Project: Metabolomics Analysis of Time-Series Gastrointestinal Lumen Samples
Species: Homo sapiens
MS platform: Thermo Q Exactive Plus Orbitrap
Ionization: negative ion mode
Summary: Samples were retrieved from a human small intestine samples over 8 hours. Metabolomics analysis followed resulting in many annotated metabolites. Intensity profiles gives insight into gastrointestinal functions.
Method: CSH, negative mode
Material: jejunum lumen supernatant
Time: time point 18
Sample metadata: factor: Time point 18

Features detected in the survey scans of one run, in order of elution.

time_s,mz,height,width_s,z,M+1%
714,398.985,1.9e5,4,-,-
714,805.622,1.6e5,6,-,-
714,391.149,1.4e5,2,-,-
714,508.935,1.4e5,5,-,-
714,440.948,1.4e5,10,-,-
714,332.270,9.1e4,17,-,-
714,414.998,8.6e4,2,-,-
714,396.930,8.1e4,5,-,-
714,426.932,2.0e5,9,-,-
714,212.099,1.9e5,7,-,-
714,326.186,1.4e5,3,-,-
714,115.919,7.9e4,4,-,-
715,159.974,2.4e5,8,-,-
715,141.009,2.9e5,3,-,-
715,1002.808,2.7e5,4,1,32
715,493.359,8.1e4,10,-,-
715,1013.823,7.1e4,4,-,-
715,142.022,6.7e4,4,-,-
716,449.311,7.2e5,16,1,33
716,469.265,4.1e5,7,-,-
716,1116.893,2.4e5,2,-,-
716,705.551,2.4e5,8,-,-
716,387.062,2.2e5,13,-,-
716,263.012,2.0e5,6,-,-
716,391.426,1.3e5,4,-,-
716,391.143,8.4e4,4,-,-
716,469.210,6.6e4,2,-,-
716,304.208,1.9e5,6,-,-
716,316.984,1.7e5,4,-,-
716,320.970,1.6e5,3,-,-
716,409.244,1.6e5,3,-,-
717,148.112,1.6e5,4,-,-
717,211.227,3.1e5,8,-,-
717,135.034,2.9e5,16,-,-
718,212.926,3.0e5,10,-,-
718,212.052,1.9e5,2,-,-
718,468.969,7.7e4,10,-,-
718,308.951,8.7e4,6,-,-
719,482.332,2.8e5,3,-,-
719,891.677,2.6e5,3,-,-
719,192.957,2.2e5,9,-,-
719,183.032,1.7e5,2,-,-
719,143.070,7.8e4,14,-,-
719,620.462,2.0e5,5,-,-
719,429.013,1.4e5,4,-,-
719,388.958,8.5e4,5,-,-
719,481.329,5.3e5,25,-,-
719,418.966,8.6e4,10,-,-
719,239.126,7.7e4,11,-,-
719,508.348,7.3e4,10,-,-
719,893.680,7.1e4,4,-,-
719,297.242,7.0e4,5,-,-
720,394.262,1.8e5,7,-,-
720,213.020,1.6e5,15,-,-
720,306.955,8.7e4,11,-,-
720,1013.822,1.9e5,7,-,-
721,934.726,2.0e5,3,-,-
721,403.305,1.8e5,4,-,-
721,391.430,9.1e4,19,-,-
721,184.096,7.4e4,9,-,-
721,419.238,6.5e4,5,-,-
721,350.962,8.7e4,8,-,-
721,215.080,8.3e4,2,-,-
721,300.126,8.3e4,4,-,-
722,819.638,5.3e5,19,-,-
722,619.460,3.9e5,20,-,-
722,141.046,3.1e5,9,-,-
722,892.679,2.1e5,3,-,-
722,445.220,2.1e5,6,-,-
722,1056.872,1.9e5,5,-,-
722,795.594,1.6e5,6,-,-
722,706.553,1.5e5,5,-,-
722,942.786,1.4e5,11,-,-
722,821.641,1.2e5,16,-,-
722,414.997,7.5e4,6,-,-
722,411.287,6.8e4,4,-,-
722,1115.890,4.3e5,6,-,-
722,420.322,3.6e5,7,-,-
722,141.022,2.9e5,11,-,-
722,1074.845,2.8e5,13,1,62
722,1117.893,2.5e5,2,-,-
722,290.175,2.5e5,3,-,-
722,933.724,2.3e5,8,-,-
722,140.986,2.2e5,4,-,-
722,304.209,1.5e5,5,-,-
722,213.023,9.5e4,3,-,-
722,119.023,7.8e4,4,-,-
722,354.264,7.7e4,5,-,-
722,470.266,7.6e4,7,-,-
722,235.979,7.4e4,6,-,-
722,472.956,6.7e4,6,-,-
723,405.303,1.7e5,6,-,-
723,220.019,1.5e5,7,-,-
723,138.018,1.3e5,5,-,-
723,282.975,1.6e5,3,-,-
723,831.658,1.5e5,9,-,-
723,132.055,1.3e5,7,-,-
723,322.966,8.5e4,12,-,-
723,269.248,7.9e4,7,-,-
724,483.327,2.2e5,2,-,-
